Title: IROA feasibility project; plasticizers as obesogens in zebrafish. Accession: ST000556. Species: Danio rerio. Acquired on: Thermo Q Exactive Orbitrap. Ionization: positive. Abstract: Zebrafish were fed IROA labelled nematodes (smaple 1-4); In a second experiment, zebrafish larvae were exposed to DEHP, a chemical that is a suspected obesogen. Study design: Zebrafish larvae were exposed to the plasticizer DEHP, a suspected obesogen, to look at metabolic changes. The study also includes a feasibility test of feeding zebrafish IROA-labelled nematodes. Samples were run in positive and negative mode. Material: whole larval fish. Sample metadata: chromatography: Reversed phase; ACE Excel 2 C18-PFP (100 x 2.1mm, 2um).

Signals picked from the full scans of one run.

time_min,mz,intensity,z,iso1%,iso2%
6.75,234.123,8.9e4,1,14,-
6.75,100.076,4.5e4,-,-,-
6.76,83.536,9.7e4,-,-,-
6.76,82.022,9.5e4,-,-,-
6.77,186.956,1.3e5,-,-,-
6.77,83.037,8.0e4,-,-,-
6.78,243.126,9.9e4,-,-,-
6.78,90.521,8.1e4,-,-,-
6.78,152.107,4.3e4,-,-,-
6.79,283.086,2.3e5,2,25,-
6.81,159.065,7.4e4,-,-,-
6.81,186.149,5.2e4,-,-,-
6.82,240.105,1.6e5,1,13,-
6.82,180.159,8.4e4,-,-,-
6.82,152.128,5.5e4,-,-,-
6.82,116.546,4.1e4,-,-,-
6.83,189.123,1.2e5,-,-,-
6.83,77.999,7.1e4,-,-,-
6.83,111.092,3.9e4,-,-,-
6.84,91.524,1.0e5,-,-,-
6.85,165.112,8.6e4,-,-,-
6.85,187.094,6.6e4,-,-,-
6.86,170.117,7.2e4,-,-,-
6.87,211.094,7.0e4,-,-,-
6.87,228.133,5.1e4,-,-,-
6.87,219.711,4.7e4,2,36,-
6.88,274.140,1.2e5,-,-,-
6.88,266.121,5.7e4,1,18,-
6.89,124.112,9.2e4,1,11,-
6.89,180.102,4.7e4,-,-,-
6.89,232.128,2.5e5,-,-,-
6.89,224.110,1.1e5,-,-,-
6.90,70.514,4.8e4,-,-,-
6.90,129.055,1.2e5,-,-,-
6.90,90.521,1.0e5,-,-,-
6.90,122.528,4.0e4,-,-,-
6.91,90.550,7.5e4,-,-,-
6.92,210.112,1.2e5,-,-,-
6.93,90.506,6.9e4,-,-,-
6.93,77.999,6.8e4,-,-,-
6.93,236.077,3.2e5,-,-,-
6.93,237.084,4.6e4,-,-,-
6.93,572.147,4.1e4,-,-,-
6.94,183.099,6.6e4,-,-,-
6.95,143.106,4.8e4,-,-,-
6.95,260.074,2.2e5,1,9,-
6.95,168.042,8.8e4,-,-,-
6.96,295.129,1.2e5,1,17,-
6.97,82.022,1.1e5,-,-,-
6.97,83.517,4.3e4,-,-,-
6.98,90.503,8.3e4,-,-,-
6.98,166.086,3.8e4,-,-,-
6.99,260.124,9.9e4,-,-,-
6.99,252.105,4.9e4,-,-,-
7.00,188.039,1.9e5,2,17,-
7.00,224.127,6.7e4,-,-,-
7.00,181.072,5.8e4,-,-,-
7.01,296.097,1.6e5,1,10,-
7.01,176.531,1.0e5,-,-,-
7.01,83.037,9.1e4,-,-,-
7.01,173.129,7.5e4,-,-,-
7.01,318.079,7.3e4,-,-,-
7.03,168.065,8.5e4,-,-,-
7.04,129.055,2.6e5,1,6,-
7.04,111.044,2.4e5,1,4,-
7.04,122.528,2.4e5,-,-,-
7.04,134.037,2.2e5,-,-,-
7.04,101.060,1.2e5,1,7,-
7.04,147.065,8.8e4,-,-,-
7.04,169.047,6.8e4,-,-,-
7.04,226.038,4.1e4,-,-,-
7.04,131.533,4.0e4,-,-,-
7.05,156.966,6.3e4,-,-,-
7.05,73.532,5.4e4,-,-,-
7.05,178.123,3.2e5,1,13,-
7.05,134.044,2.3e5,-,-,-
7.05,90.521,9.5e4,-,-,-
7.06,83.537,8.5e4,-,-,-
7.07,97.515,1.4e5,-,-,-
7.07,284.206,1.0e5,1,14,-
7.07,139.052,6.8e4,-,-,-
7.07,70.514,5.0e4,-,-,-
7.07,83.517,4.6e4,-,-,-
7.07,256.174,2.6e5,1,14,-
7.07,130.065,4.4e4,-,-,-
7.08,123.536,6.4e4,-,-,-
7.09,126.039,1.1e5,-,-,-
7.09,77.999,7.0e4,-,-,-
7.09,114.531,6.8e4,-,-,-
7.09,208.133,1.1e5,1,16,-
7.10,223.107,1.1e5,1,14,-
7.10,172.618,6.9e4,-,-,-
7.10,70.514,4.3e4,-,-,-
7.11,83.536,1.0e5,-,-,-
7.11,229.118,4.1e4,-,-,-
7.11,89.507,1.9e5,-,-,-
7.13,83.037,6.6e4,-,-,-
7.14,100.510,1.6e5,-,-,-
7.14,90.503,8.5e4,-,-,-
7.15,83.037,7.2e4,-,-,-
7.15,90.550,7.0e4,-,-,-
7.15,185.128,4.9e4,-,-,-
7.16,83.536,9.6e4,-,-,-
7.17,212.206,6.4e4,2,28,-
7.17,70.514,4.6e4,-,-,-
7.17,241.104,3.9e4,-,-,-
7.18,141.807,6.1e4,-,-,-
7.18,184.096,2.3e5,1,8,-
7.19,90.504,8.8e4,-,-,-
7.19,275.109,5.0e4,-,-,-
7.19,73.532,4.7e4,-,-,-
7.19,111.522,4.5e4,-,-,-
7.19,74.060,9.9e4,-,-,-
7.19,77.999,7.7e4,-,-,-
7.21,97.029,4.5e4,-,-,-
7.22,402.666,4.3e4,2,42,-
7.22,138.091,6.5e4,-,-,-
7.22,70.514,4.0e4,-,-,-
7.23,83.037,6.7e4,-,-,-
7.23,83.517,5.1e4,-,-,-
7.24,431.178,9.6e4,2,44,-
7.24,203.091,6.9e4,-,-,-
7.24,300.436,4.2e4,3,49,-
7.24,181.084,1.2e5,1,10,-
7.24,90.521,1.1e5,-,-,-
7.24,141.091,9.4e4,-,-,-
7.25,70.514,4.2e4,-,-,-
7.25,197.612,3.9e4,2,35,-
7.25,138.128,1.1e5,1,8,-
7.25,154.990,8.3e4,-,-,-
7.25,201.620,7.4e4,-,-,-
7.25,172.618,5.3e4,-,-,-
7.26,77.999,6.1e4,-,-,-
7.27,90.503,9.0e4,-,-,-
7.28,73.532,6.2e4,-,-,-
7.28,102.091,1.1e5,-,-,-
7.28,177.113,8.0e4,2,24,-
7.29,77.999,6.9e4,-,-,-
7.29,83.037,6.4e4,-,-,-
7.30,353.219,4.7e4,1,29,-
7.30,90.550,8.0e4,-,-,-
7.31,178.123,6.7e4,-,-,-
7.31,171.065,3.8e4,-,-,-
7.31,238.415,6.7e4,3,41,-
7.31,206.102,4.5e4,-,-,-
7.31,189.076,4.2e4,-,-,-
7.31,102.007,4.0e4,-,-,-
7.31,675.281,4.0e4,1,31,-
7.31,155.041,3.8e4,-,-,-
7.32,338.144,1.9e5,2,37,-
7.33,161.064,6.7e4,-,-,-
7.33,283.174,2.3e5,1,13,-
7.33,305.156,2.3e5,1,14,-
7.33,229.154,8.5e4,1,12,-
7.33,328.233,4.2e4,-,-,-
7.34,83.536,9.5e4,-,-,-
7.34,90.504,8.6e4,-,-,-
7.34,83.037,6.4e4,-,-,-
7.34,223.093,2.1e5,1,14,-
7.34,209.078,4.6e4,-,-,-
7.34,246.169,4.4e4,-,-,-
7.35,183.101,7.7e4,-,-,-
7.35,168.065,4.0e4,-,-,-
7.35,70.514,5.1e4,-,-,-
7.37,146.980,1.9e5,-,-,-
7.37,225.109,8.2e4,1,15,-
7.37,253.117,3.9e4,-,-,-
7.38,139.123,7.1e4,-,-,-
7.39,199.128,6.4e4,2,26,-
7.39,177.033,5.9e4,-,-,-
7.39,108.536,4.2e4,-,-,-
7.39,380.050,2.1e5,1,16,-
7.39,315.071,2.1e5,2,31,-
7.39,167.526,1.5e5,2,15,-
7.39,180.051,8.5e4,2,25,-
7.39,201.620,6.4e4,-,-,-
7.39,334.054,4.0e4,-,-,-
7.40,208.553,2.6e5,2,18,-
7.40,196.026,1.4e5,2,16,-
7.40,190.036,5.8e4,-,-,-
7.40,74.060,1.3e5,-,-,-
7.40,232.155,4.3e4,-,-,-
7.41,302.195,9.0e4,1,17,-
7.41,222.148,9.3e4,1,13,-
7.41,198.120,5.2e4,-,-,-
7.43,96.526,5.8e4,-,-,-
7.43,83.517,5.0e4,-,-,-
7.44,111.522,5.5e4,-,-,-
7.45,90.507,4.7e4,-,-,-
7.45,113.096,4.7e4,-,-,-
7.45,77.999,6.4e4,-,-,-
7.45,314.179,5.5e4,1,19,-
7.45,319.136,4.9e4,-,-,-
7.46,90.502,7.2e4,-,-,-
7.46,89.507,1.9e5,-,-,-
7.46,83.536,8.9e4,-,-,-
7.47,83.037,7.5e4,-,-,-
7.47,130.509,3.9e4,-,-,-
7.47,91.524,1.2e5,-,-,-
7.47,90.504,9.4e4,-,-,-
7.48,90.550,5.8e4,-,-,-
7.48,102.006,4.4e4,-,-,-
7.49,223.107,1.4e5,1,12,-
7.49,244.128,5.9e4,-,-,-
7.49,385.172,4.3e4,-,-,-
7.50,94.521,6.0e4,-,-,-
7.50,173.030,5.8e4,-,-,-
7.50,90.521,9.3e4,-,-,-
7.50,73.532,6.8e4,-,-,-
7.50,299.146,4.8e4,-,-,-
7.51,152.947,5.4e4,-,-,-
7.51,136.112,4.5e4,-,-,-
7.51,170.081,5.6e4,-,-,-
7.52,83.536,9.6e4,-,-,-
7.52,197.078,7.5e4,-,-,-
7.52,99.044,4.2e4,-,-,-
7.53,110.522,1.1e5,-,-,-
7.53,90.549,1.0e5,-,-,-
7.53,90.507,5.5e4,-,-,-
7.53,70.514,4.8e4,-,-,-
7.53,102.061,4.6e4,-,-,-
7.53,239.125,5.0e4,-,-,-
7.54,349.183,1.5e5,1,18,-
7.54,327.200,1.3e5,1,15,-
7.54,218.984,5.1e4,-,-,-
7.54,171.065,9.2e4,-,-,-
7.54,159.065,7.0e4,-,-,-
7.55,244.129,1.5e5,-,-,-
7.55,236.110,6.5e4,1,14,-
7.55,302.177,4.8e4,-,-,-
7.56,228.133,2.2e5,-,-,-
7.56,220.116,1.2e5,1,16,-
7.56,138.122,9.3e4,-,-,-
7.56,132.102,4.5e4,-,-,-
7.56,313.162,5.3e4,-,-,-
7.57,116.107,5.8e4,-,-,-
7.57,194.175,1.3e5,-,-,-
7.57,119.013,5.5e4,-,-,-
7.57,151.086,4.4e4,-,-,-
7.57,294.083,1.2e5,1,13,-
7.57,156.102,4.4e4,-,-,-
7.58,99.014,1.1e5,-,-,-
7.58,174.113,4.1e4,-,-,-
7.58,117.091,1.0e5,-,-,-
7.58,215.125,7.8e4,-,-,-
7.59,90.521,9.4e4,-,-,-
7.59,230.150,5.2e4,-,-,-
7.59,243.183,4.9e4,2,33,-
7.59,102.007,4.6e4,-,-,-
7.60,131.106,1.3e5,-,-,-
7.60,166.144,9.5e4,-,-,-
7.60,123.554,7.1e4,-,-,-
7.60,73.065,1.3e5,-,-,-
7.61,209.078,1.6e5,1,10,-
7.61,204.122,6.9e4,-,-,-
7.61,70.514,4.1e4,-,-,-
7.61,169.086,3.3e5,1,12,-
7.61,109.065,4.5e4,-,-,-
7.61,154.052,4.4e4,-,-,-
7.61,135.062,4.1e4,-,-,-
7.62,77.999,6.8e4,-,-,-
7.62,186.019,5.8e4,-,-,-
7.62,90.549,9.1e4,-,-,-
7.62,102.061,4.7e4,-,-,-
7.62,132.809,1.7e5,-,-,-
7.62,264.141,8.1e4,1,18,-
7.62,103.032,7.4e4,-,-,-
7.63,73.532,6.0e4,-,-,-
7.63,83.517,5.9e4,-,-,-
7.63,90.506,5.5e4,-,-,-
7.63,195.099,4.0e4,-,-,-
7.64,225.108,5.3e4,-,-,-
7.64,313.162,1.5e5,-,-,-
7.64,195.993,4.7e4,-,-,-
7.64,99.504,4.5e4,-,-,-
7.64,111.541,2.4e5,-,-,-
7.64,163.116,4.7e4,-,-,-
7.65,89.507,2.6e5,-,-,-
7.65,79.520,9.2e4,-,-,-
7.65,113.036,8.8e4,-,-,-
7.65,81.014,6.5e4,-,-,-
7.65,461.189,6.0e4,-,-,-
7.65,76.030,2.5e5,-,-,-
7.65,108.536,2.0e5,-,-,-
7.65,358.205,8.9e4,-,-,-
7.65,164.561,8.8e4,-,-,-
7.65,117.066,6.2e4,-,-,-
7.65,130.966,3.2e5,-,-,-
7.65,246.073,3.1e5,-,-,-
7.65,415.224,3.0e5,1,40,-
7.65,147.099,2.0e5,-,-,-
7.65,197.101,1.7e5,-,-,-
7.65,75.030,1.7e5,-,-,-
7.65,422.237,1.6e5,-,-,-
7.65,445.222,1.4e5,-,-,-
7.65,420.223,1.3e5,-,-,-
7.65,224.111,1.3e5,-,-,-
7.65,453.242,1.2e5,-,-,-
7.65,229.091,9.7e4,-,-,-
7.65,154.087,8.8e4,-,-,-
7.66,163.095,2.5e5,-,-,-
7.66,153.054,2.4e5,-,-,-
7.66,430.258,2.2e5,-,-,-
7.66,117.057,2.2e5,-,-,-
7.66,168.571,2.1e5,-,-,-
7.66,124.083,1.9e5,-,-,-
7.66,200.104,1.9e5,-,-,-
7.66,181.097,1.8e5,-,-,-
7.66,146.091,1.6e5,-,-,-
7.66,138.091,1.2e5,-,-,-
7.66,119.090,1.2e5,-,-,-
7.66,395.410,1.2e5,-,-,-
7.66,252.078,9.4e4,-,-,-
7.66,98.077,4.1e4,-,-,-
7.66,300.086,3.0e5,-,-,-
7.66,153.106,2.9e5,-,-,-
7.66,232.130,2.4e5,-,-,-
7.66,292.067,1.7e5,-,-,-
7.66,211.117,1.3e5,-,-,-
7.66,260.098,1.3e5,-,-,-
7.66,235.106,1.3e5,-,-,-
7.66,227.129,1.2e5,-,-,-
7.66,248.123,1.2e5,-,-,-
7.66,152.098,1.1e5,-,-,-
7.66,193.143,8.7e4,-,-,-
7.66,148.057,2.3e5,-,-,-
7.66,227.080,2.2e5,-,-,-
7.66,101.527,2.2e5,-,-,-
7.66,168.121,1.2e5,-,-,-
7.66,140.107,1.0e5,-,-,-
7.66,144.049,8.0e4,-,-,-
7.67,215.802,1.3e5,-,-,-
7.67,168.093,8.4e4,-,-,-
7.67,173.079,8.0e4,-,-,-
7.67,469.206,7.1e4,-,-,-
7.67,83.517,7.1e4,-,-,-
7.67,91.542,5.9e4,-,-,-
7.67,183.140,5.7e4,-,-,-
7.67,198.710,1.7e5,-,-,-
7.67,84.057,5.7e4,-,-,-
7.67,153.555,5.3e4,-,-,-
7.67,70.514,5.8e4,-,-,-
7.68,108.518,8.3e4,-,-,-
7.68,100.529,6.6e4,-,-,-
7.68,97.028,5.3e4,-,-,-
7.68,83.536,1.0e5,-,-,-
7.68,244.129,8.8e4,-,-,-
7.68,299.146,5.9e4,-,-,-
7.68,236.111,5.3e4,-,-,-
7.68,195.993,5.0e4,-,-,-
7.68,172.102,4.6e4,-,-,-
7.68,88.076,1.2e5,-,-,-
7.68,194.175,5.4e4,-,-,-
7.69,159.970,6.1e4,-,-,-
7.69,257.147,5.6e4,-,-,-
7.69,156.042,2.7e5,-,-,-
7.70,281.135,9.2e4,1,14,-
7.70,83.037,8.5e4,-,-,-
7.70,195.099,4.0e4,-,-,-
7.71,124.076,2.1e5,1,8,-
7.71,371.226,7.9e4,1,15,-
7.71,119.001,6.2e4,-,-,-
7.71,272.159,1.2e5,-,-,-
7.71,264.142,1.2e5,1,12,-
7.71,393.207,9.8e4,1,13,-
7.72,215.125,1.0e5,-,-,-
7.73,90.549,9.2e4,-,-,-
7.73,83.517,6.2e4,-,-,-
7.74,329.156,9.2e4,1,16,-
7.74,98.984,2.0e5,-,-,-
7.74,239.088,4.7e4,-,-,-
7.74,177.957,4.4e4,-,-,-
7.75,281.135,8.0e4,1,21,-
7.75,111.117,6.0e4,-,-,-
7.75,173.030,5.5e4,-,-,-
7.75,195.968,4.2e4,-,-,-
7.75,90.506,7.1e4,-,-,-
7.76,90.521,9.4e4,-,-,-
7.77,243.183,1.5e5,2,27,-
7.77,157.086,4.1e4,-,-,-
7.77,83.037,7.0e4,-,-,-
7.78,96.526,5.2e4,-,-,-
7.79,253.140,6.9e4,-,-,-
7.79,83.517,6.2e4,-,-,-
7.81,204.138,4.4e4,-,-,-
7.82,250.127,1.5e5,1,18,-
7.82,99.014,1.0e5,-,-,-
7.82,240.134,6.0e4,-,-,-
7.83,402.231,5.2e4,1,24,-
7.83,224.127,3.9e4,-,-,-
7.84,83.536,9.5e4,-,-,-
7.85,89.507,1.9e5,-,-,-
7.85,127.075,9.9e4,-,-,-
7.85,90.549,9.8e4,-,-,-
7.85,102.060,6.0e4,-,-,-
7.85,99.055,1.0e5,-,-,-
7.85,83.536,9.0e4,-,-,-
7.85,141.044,1.0e5,-,-,-
7.85,90.507,6.2e4,-,-,-
7.86,432.280,2.5e5,1,21,-
